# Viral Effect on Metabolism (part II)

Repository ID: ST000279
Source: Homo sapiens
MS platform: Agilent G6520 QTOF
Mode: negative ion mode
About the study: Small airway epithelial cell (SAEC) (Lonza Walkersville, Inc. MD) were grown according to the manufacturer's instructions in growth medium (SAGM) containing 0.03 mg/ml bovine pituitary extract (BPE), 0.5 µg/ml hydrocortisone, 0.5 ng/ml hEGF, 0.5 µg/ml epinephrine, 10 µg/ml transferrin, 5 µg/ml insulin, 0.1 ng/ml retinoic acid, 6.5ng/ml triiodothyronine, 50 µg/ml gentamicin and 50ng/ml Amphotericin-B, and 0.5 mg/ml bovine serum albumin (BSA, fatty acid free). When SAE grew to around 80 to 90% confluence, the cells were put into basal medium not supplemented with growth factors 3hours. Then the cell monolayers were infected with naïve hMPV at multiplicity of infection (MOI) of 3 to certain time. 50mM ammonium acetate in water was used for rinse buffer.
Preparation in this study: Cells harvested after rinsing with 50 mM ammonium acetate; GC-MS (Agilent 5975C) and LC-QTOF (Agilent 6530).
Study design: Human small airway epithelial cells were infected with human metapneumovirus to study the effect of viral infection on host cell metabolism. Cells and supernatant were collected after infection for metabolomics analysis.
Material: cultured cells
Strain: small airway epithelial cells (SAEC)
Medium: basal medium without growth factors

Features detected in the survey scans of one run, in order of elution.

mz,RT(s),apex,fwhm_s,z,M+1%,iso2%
583.348,1018,1.2e3,17,-,-,-
275.105,1019,1.4e3,25,-,-,-
220.888,1020,2.1e3,120,-,-,-
194.940,1020,2.5e3,67,-,-,-
474.278,1020,1.2e3,30,-,-,-
271.080,1021,1.1e3,58,-,-,-
463.293,1024,1.7e3,13,-,-,-
384.031,1024,1.5e3,10,-,-,-
489.278,1025,1.8e3,51,-,-,-
477.328,1027,1.1e3,41,-,-,-
253.217,1028,2.2e3,5,-,-,-
227.201,1028,1.7e3,126,-,-,-
448.271,1028,1.4e3,65,-,-,-
241.217,1028,1.3e3,86,-,-,-
337.234,1029,1.9e3,14,-,-,-
281.249,1029,1.5e3,7,-,-,-
419.258,1029,1.1e3,7,-,-,-
194.936,1030,2.7e3,16,-,-,-
215.031,1030,1.1e3,5,-,-,-
196.995,1032,1.5e3,40,-,-,-
156.952,1032,1.4e3,9,-,-,-
132.997,1032,1.4e3,46,-,-,-
176.930,1033,1.2e3,24,-,-,-
261.070,1033,1.1e3,12,-,-,-
463.286,1035,1.7e3,9,-,-,-
365.233,1037,1.6e3,27,-,-,-
269.040,1037,1.1e3,6,-,-,-
461.289,1038,1.8e3,90,-,-,-
445.284,1038,1.1e3,28,-,-,-
515.285,1038,1.1e3,45,-,-,-
1030.012,1039,2.4e3,915,1,23,-
156.948,1039,1.7e3,7,-,-,-
418.252,1039,1.1e3,68,-,-,-
186.996,1040,1.8e3,47,-,-,-
487.280,1040,1.7e3,65,-,-,-
253.070,1040,1.2e3,17,-,-,-
448.272,1041,1.4e3,15,-,-,-
303.083,1041,1.2e3,11,-,-,-
608.381,1042,1.1e3,109,-,-,-
176.929,1043,1.1e3,9,-,-,-
210.915,1044,1.7e3,125,-,-,-
365.230,1044,1.6e3,14,-,-,-
255.025,1044,1.5e3,199,-,-,-
180.993,1044,1.5e3,29,-,-,-
624.405,1045,1.1e3,29,-,-,-
304.078,1047,3.0e3,10,-,-,-
432.265,1047,1.4e3,55,-,-,-
583.343,1047,1.3e3,21,-,-,-
253.073,1047,1.1e3,7,-,-,-
447.273,1048,3.7e3,541,-,-,-
461.288,1048,1.7e3,27,-,-,-
514.295,1048,1.2e3,21,-,-,-
198.955,1048,1.1e3,19,-,-,-
133.000,1048,1.1e3,28,-,-,-
210.917,1049,1.3e3,18,-,-,-
196.999,1049,1.1e3,5,-,-,-
391.250,1051,1.6e3,91,-,-,-
473.282,1052,3.4e3,470,-,-,-
249.021,1052,2.5e3,34,-,-,-
609.352,1052,1.5e3,93,-,-,-
202.053,1053,1.4e3,55,-,-,-
475.295,1053,1.2e3,15,-,-,-
489.280,1056,1.8e3,40,-,-,-
365.227,1056,1.7e3,9,-,-,-
359.201,1057,1.3e3,130,-,-,-
337.233,1058,1.1e3,43,-,-,-
174.058,1060,1.8e3,23,-,-,-
176.930,1060,1.0e3,19,-,-,-
205.049,1061,1.1e3,9,-,-,-
192.069,1062,1.2e3,55,-,-,-
205.053,1062,1.1e3,87,-,-,-
297.002,1063,2.0e3,10,-,-,-
156.950,1063,1.7e3,31,-,-,-
212.998,1065,2.1e3,14,-,-,-
134.972,1065,1.3e3,95,-,-,-
228.975,1065,1.2e3,11,-,-,-
275.103,1065,1.1e3,6,-,-,-
475.296,1065,1.1e3,10,-,-,-
422.087,1066,3.1e3,11,1,26,18
219.018,1066,2.5e3,10,-,-,-
294.993,1066,2.1e3,8,-,-,-
134.036,1066,1.8e3,12,-,-,-
179.030,1066,1.6e3,10,-,-,-
425.090,1066,1.1e3,12,-,-,-
129.020,1067,2.1e3,10,-,-,-
196.036,1067,2.0e3,10,-,-,-
301.013,1067,1.7e3,11,-,-,-
198.958,1067,1.2e3,10,-,-,-
248.030,1068,1.5e3,5,-,-,-
132.996,1068,1.4e3,13,-,-,-
204.034,1069,1.6e3,11,-,-,-
116.071,1069,1.5e3,96,-,-,-
780.027,1070,1.3e3,170,-,-,-
253.070,1070,1.1e3,16,-,-,-
235.181,1071,1.3e3,135,-,-,-
186.992,1072,1.4e3,31,-,-,-
742.067,1073,2.9e3,12,1,33,-
271.080,1073,1.1e3,37,-,-,-
247.055,1074,3.2e3,23,-,-,-
599.377,1074,1.8e3,456,-,-,-
271.023,1075,1.2e3,18,-,-,-
249.023,1076,2.5e3,21,-,-,-
463.285,1077,1.6e3,29,-,-,-
423.276,1077,1.5e3,75,-,-,-
291.100,1077,1.0e3,54,-,-,-
601.009,1078,1.8e3,10,-,-,-
347.211,1078,1.2e3,123,-,-,-
419.276,1078,1.1e3,12,-,-,-
132.998,1079,1.5e3,9,-,-,-
192.069,1079,1.3e3,37,-,-,-
583.342,1080,1.3e3,14,-,-,-
253.068,1080,1.2e3,6,-,-,-
233.923,1080,1.1e3,18,-,-,-
565.326,1081,1.1e3,31,-,-,-
365.229,1082,1.9e3,29,-,-,-
237.092,1082,1.2e3,20,-,-,-
419.268,1082,1.2e3,12,-,-,-
174.059,1083,1.9e3,32,-,-,-
423.280,1084,1.3e3,6,-,-,-
184.986,1086,3.3e3,10,-,-,-
414.252,1086,1.1e3,76,-,-,-
463.293,1087,1.9e3,14,-,-,-
275.106,1087,1.3e3,89,-,-,-
475.298,1087,1.3e3,32,-,-,-
271.014,1087,1.2e3,7,-,-,-
196.993,1088,1.5e3,33,-,-,-
325.018,1088,1.2e3,23,-,-,-
418.249,1088,1.1e3,28,-,-,-
347.214,1089,1.1e3,14,-,-,-
85.030,1090,1.5e3,10,-,-,-
499.277,1091,1.4e3,31,-,-,-
449.289,1093,3.2e3,521,-,-,-
435.286,1093,3.1e3,329,-,-,-
487.280,1094,1.7e3,147,-,-,-
514.297,1094,1.1e3,35,-,-,-
565.321,1094,1.1e3,140,-,-,-
489.281,1095,1.8e3,14,-,-,-
583.345,1095,1.2e3,6,-,-,-
249.021,1096,2.4e3,14,-,-,-
198.957,1096,1.2e3,20,-,-,-
253.072,1097,1.3e3,8,-,-,-
423.991,1098,2.1e3,11,1,20,-
347.209,1098,1.1e3,8,-,-,-
247.053,1100,3.3e3,24,-,-,-
336.898,1101,1.5e3,88,-,-,-
237.091,1102,1.1e3,17,-,-,-
276.222,1104,1.7e3,103,-,-,-
132.997,1105,1.3e3,68,-,-,-
583.347,1106,1.3e3,12,-,-,-
291.215,1108,1.1e3,72,-,-,-
391.251,1109,1.5e3,67,-,-,-
186.992,1109,1.3e3,35,-,-,-
390.253,1111,4.0e3,444,-,-,-
364.238,1111,1.8e3,242,-,-,-
375.179,1111,1.1e3,13,-,-,-
365.234,1112,1.4e3,32,-,-,-
624.408,1112,1.3e3,51,-,-,-
271.024,1112,1.1e3,10,-,-,-
583.351,1113,1.2e3,7,-,-,-
197.036,1114,1.3e3,45,-,-,-
255.029,1114,1.2e3,8,-,-,-
424.975,1115,3.0e3,11,-,-,-
461.285,1115,1.6e3,16,-,-,-
234.923,1115,1.1e3,32,-,-,-
440.950,1116,1.9e3,10,-,-,-
196.995,1116,1.6e3,19,-,-,-
209.068,1116,1.4e3,21,-,-,-
608.383,1117,1.2e3,154,-,-,-
237.091,1118,1.2e3,25,-,-,-
408.010,1121,1.6e3,10,-,-,-
134.046,1121,1.1e3,12,-,-,-
469.984,1122,3.9e3,11,-,-,-
463.020,1122,2.5e3,13,-,-,-
853.050,1122,1.7e3,10,1,37,-
503.997,1123,3.1e3,12,1,20,14
525.976,1123,1.6e3,10,-,-,-
875.033,1123,1.1e3,8,-,-,-
346.055,1124,4.0e3,11,-,-,-
485.960,1124,3.0e3,12,-,-,-
440.039,1124,2.8e3,12,-,-,-
158.925,1124,1.6e3,16,-,-,-
478.994,1124,1.1e3,11,-,-,-
448.270,1126,1.7e3,95,-,-,-
461.283,1127,1.4e3,5,-,-,-
957.969,1128,2.2e3,5,-,-,-
227.201,1128,1.8e3,136,-,-,-
253.216,1128,1.7e3,13,-,-,-
281.247,1128,1.4e3,5,-,-,-
337.233,1128,1.3e3,49,-,-,-
196.993,1128,1.3e3,6,-,-,-
241.216,1128,1.2e3,45,-,-,-
419.272,1129,1.2e3,32,-,-,-
171.139,1130,1.2e3,21,-,-,-
297.202,1132,1.5e3,137,-,-,-
253.071,1133,1.3e3,30,-,-,-
624.408,1133,1.2e3,94,-,-,-
408.281,1135,3.8e3,402,-,-,-
489.274,1135,1.7e3,36,-,-,-
477.331,1136,1.3e3,130,-,-,-
365.239,1136,1.2e3,7,-,-,-
347.211,1136,1.2e3,102,-,-,-
196.995,1137,1.6e3,69,-,-,-
583.349,1139,1.3e3,10,-,-,-
499.276,1139,1.1e3,37,-,-,-
375.178,1140,1.1e3,71,-,-,-
461.289,1141,1.7e3,76,-,-,-
235.179,1141,1.3e3,15,-,-,-
476.335,1142,2.9e3,404,-,-,-
263.037,1142,1.3e3,38,-,-,-
202.054,1142,1.2e3,49,-,-,-
285.046,1144,3.4e3,37,-,-,-
249.024,1145,2.5e3,70,1,14,-
489.275,1145,1.6e3,10,-,-,-
271.024,1145,1.4e3,44,-,-,-
499.272,1146,1.3e3,26,-,-,-
609.352,1147,1.4e3,137,-,-,-
583.341,1147,1.3e3,37,-,-,-
495.278,1149,1.1e3,60,-,-,-
450.314,1150,2.0e3,341,-,-,-
134.972,1151,1.5e3,85,-,-,-
247.055,1152,3.6e3,83,-,-,-
463.288,1152,1.6e3,66,-,-,-
172.061,1153,1.6e3,10,-,-,-
417.270,1153,1.1e3,162,-,-,-
238.033,1153,1.1e3,12,-,-,-
216.051,1154,3.0e3,9,-,-,-
380.000,1154,2.9e3,8,-,-,-
364.025,1154,2.3e3,11,-,-,-
359.201,1154,1.2e3,45,-,-,-
368.998,1155,1.1e3,13,-,-,-
286.912,1155,1.1e3,15,-,-,-
196.062,1156,1.3e3,9,-,-,-
220.887,1159,1.6e3,62,-,-,-
325.020,1161,1.4e3,76,-,-,-
376.945,1161,1.2e3,12,-,-,-
275.104,1163,1.1e3,35,-,-,-
463.283,1164,1.4e3,9,-,-,-
583.342,1164,1.4e3,54,-,-,-
419.275,1164,1.2e3,12,-,-,-
489.276,1166,1.7e3,26,-,-,-
134.970,1168,1.3e3,7,-,-,-
365.232,1169,1.8e3,29,-,-,-
423.277,1169,1.6e3,82,-,-,-
253.071,1169,1.3e3,26,-,-,-
310.899,1169,1.2e3,47,-,-,-
479.972,1170,1.3e3,12,-,-,-
312.986,1170,1.0e3,34,-,-,-
403.554,1171,1.6e3,10,2,54,-
270.882,1171,1.2e3,7,-,-,-
463.997,1172,3.9e3,12,1,13,-
808.116,1172,2.5e3,12,1,41,13
237.091,1172,1.1e3,17,-,-,-
132.996,1172,1.1e3,22,-,-,-
210.915,1173,2.0e3,107,-,-,-
432.266,1173,1.5e3,154,-,-,-
235.180,1177,1.1e3,30,-,-,-
416.269,1178,2.8e3,249,1,28,-
461.284,1178,1.5e3,28,1,49,-
474.280,1178,1.1e3,33,-,-,-
435.289,1179,2.3e3,7,-,-,-
255.027,1179,1.3e3,7,-,-,-
208.934,1179,1.1e3,43,-,-,-
409.278,1180,1.3e3,44,-,-,-
253.069,1181,1.5e3,7,-,-,-
448.271,1181,1.3e3,60,-,-,-
263.036,1181,1.2e3,22,-,-,-
257.924,1182,1.2e3,56,-,-,-
176.980,1183,1.4e3,32,-,-,-
192.903,1183,1.3e3,112,-,-,-
196.992,1184,1.4e3,8,-,-,-
525.935,1184,1.4e3,12,-,-,-
210.918,1185,2.2e3,21,-,-,-
463.289,1185,1.5e3,17,-,-,-
519.933,1186,2.0e3,10,-,-,-
402.010,1187,2.4e3,11,-,-,-
391.251,1187,1.5e3,118,-,-,-
541.916,1187,1.2e3,9,-,-,-
134.971,1189,1.4e3,50,-,-,-
448.267,1189,1.1e3,11,-,-,-
171.138,1190,1.3e3,55,-,-,-
276.222,1191,1.9e3,146,-,-,-
253.072,1191,1.4e3,20,-,-,-
188.940,1192,1.5e3,56,-,-,-
271.082,1192,1.2e3,44,-,-,-
526.921,1193,2.1e3,12,-,-,-
208.936,1193,1.1e3,9,-,-,-
402.994,1194,3.5e3,11,1,12,-
564.944,1194,1.3e3,10,-,-,-
542.897,1195,1.7e3,11,-,-,-
505.460,1196,1.0e3,9,-,-,-
520.917,1197,2.5e3,11,-,-,-
463.966,1198,1.3e3,8,-,-,-
489.282,1199,1.2e3,22,-,-,-
311.469,1199,1.2e3,21,-,-,-
605.997,1200,1.0e3,111,-,-,-
346.055,1201,2.7e3,26,-,-,-
134.047,1202,3.8e3,21,-,-,-
158.925,1202,2.4e3,27,-,-,-
645.924,1202,1.6e3,26,1,37,-
760.193,1202,1.3e3,25,1,47,-
263.039,1202,1.1e3,29,-,-,-
263.475,1203,3.6e3,22,-,-,-
516.973,1203,3.3e3,17,-,-,-
408.010,1203,1.9e3,25,-,-,-
197.036,1203,1.2e3,12,-,-,-
1034.977,1203,1.0e3,18,-,-,-
392.902,1205,2.4e3,22,-,-,-
447.999,1205,2.2e3,27,1,23,-
547.942,1205,1.6e3,25,-,-,-
237.091,1205,1.2e3,57,-,-,-
625.941,1205,1.2e3,23,-,-,-
176.977,1206,1.4e3,13,-,-,-
186.980,1206,1.2e3,8,-,-,-
661.902,1206,1.1e3,21,-,-,-
338.988,1207,3.6e3,10,-,-,-
517.474,1207,1.8e3,20,2,61,-
263.977,1207,1.3e3,19,-,-,-
516.020,1208,1.6e3,25,-,-,-
623.943,1209,2.1e3,23,-,-,-
427.024,1209,1.9e3,28,-,-,-
528.463,1209,1.0e3,21,-,-,-
132.997,1211,1.4e3,24,-,-,-
186.984,1211,1.1e3,18,-,-,-
475.303,1211,1.1e3,12,-,-,-
271.027,1211,1.1e3,10,-,-,-
591.334,1212,1.5e3,67,-,-,-
310.899,1214,1.1e3,11,-,-,-
176.931,1216,1.5e3,9,-,-,-
325.019,1216,1.1e3,27,-,-,-
347.211,1222,1.1e3,43,-,-,-
365.233,1223,1.4e3,47,-,-,-
275.106,1223,1.1e3,31,-,-,-
312.987,1224,1.1e3,43,-,-,-
132.998,1225,1.3e3,12,-,-,-
171.136,1225,1.2e3,20,-,-,-
364.237,1227,1.6e3,58,-,-,-
409.279,1227,1.1e3,46,-,-,-
214.913,1228,1.2e3,52,-,-,-
474.276,1228,1.1e3,27,-,-,-
248.972,1230,2.1e3,44,-,-,-
448.269,1232,1.3e3,43,-,-,-
489.279,1234,1.4e3,45,-,-,-
253.072,1234,1.1e3,9,-,-,-
463.288,1235,1.5e3,22,-,-,-
270.879,1235,1.1e3,43,-,-,-
255.025,1236,1.3e3,54,-,-,-
263.038,1237,1.4e3,55,-,-,-
249.025,1239,2.8e3,84,-,-,-
132.996,1239,1.0e3,29,-,-,-
253.070,1240,1.6e3,88,-,-,-
318.261,1241,2.3e3,281,-,-,-
609.350,1241,1.4e3,105,-,-,-
583.340,1241,1.1e3,34,-,-,-
176.980,1241,1.1e3,23,-,-,-
198.955,1242,1.4e3,74,-,-,-
271.029,1242,1.4e3,18,-,-,-
487.280,1242,1.1e3,39,-,-,-
271.023,1243,1.3e3,19,-,-,-
461.285,1244,1.4e3,54,-,-,-
304.170,1246,1.2e3,92,-,-,-
233.924,1247,2.0e3,42,-,-,-
285.096,1248,2.8e3,9,-,-,-
276.222,1250,1.9e3,85,-,-,-
143.108,1250,1.1e3,58,-,-,-
188.938,1251,1.9e3,14,-,-,-
755.457,1251,1.1e3,47,1,40,-
312.986,1253,1.2e3,50,-,-,-
461.291,1254,1.3e3,44,-,-,-
176.977,1254,1.1e3,8,-,-,-
391.248,1255,1.2e3,32,-,-,-
254.904,1258,1.2e3,29,-,-,-
499.271,1258,1.1e3,31,-,-,-
489.275,1259,1.2e3,15,-,-,-
176.981,1260,1.2e3,23,-,-,-
234.923,1261,1.8e3,127,-,-,-
581.924,1261,1.7e3,14,1,18,-
158.923,1261,1.1e3,12,-,-,-
559.936,1262,2.7e3,16,1,14,-
256.234,1262,1.8e3,9,-,-,-
545.952,1262,1.2e3,12,-,-,-
463.989,1263,1.6e3,17,-,-,-
463.993,1264,1.6e3,15,-,-,-
442.016,1265,3.1e3,15,1,16,-
565.940,1265,2.0e3,14,-,-,-
609.354,1265,1.3e3,18,-,-,-
337.236,1266,1.2e3,19,-,-,-
214.917,1266,1.1e3,11,-,-,-
220.887,1266,1.1e3,57,-,-,-
188.940,1270,1.5e3,19,-,-,-
450.310,1273,1.4e3,7,-,-,-
297.201,1273,1.3e3,28,-,-,-
186.980,1275,1.7e3,7,-,-,-
365.232,1275,1.3e3,36,-,-,-
325.024,1275,1.2e3,18,-,-,-
176.976,1275,1.1e3,15,-,-,-
409.280,1275,1.0e3,93,-,-,-
325.019,1276,1.2e3,15,-,-,-
234.924,1277,1.6e3,28,-,-,-
237.091,1277,1.1e3,34,-,-,-
312.984,1277,1.1e3,11,-,-,-
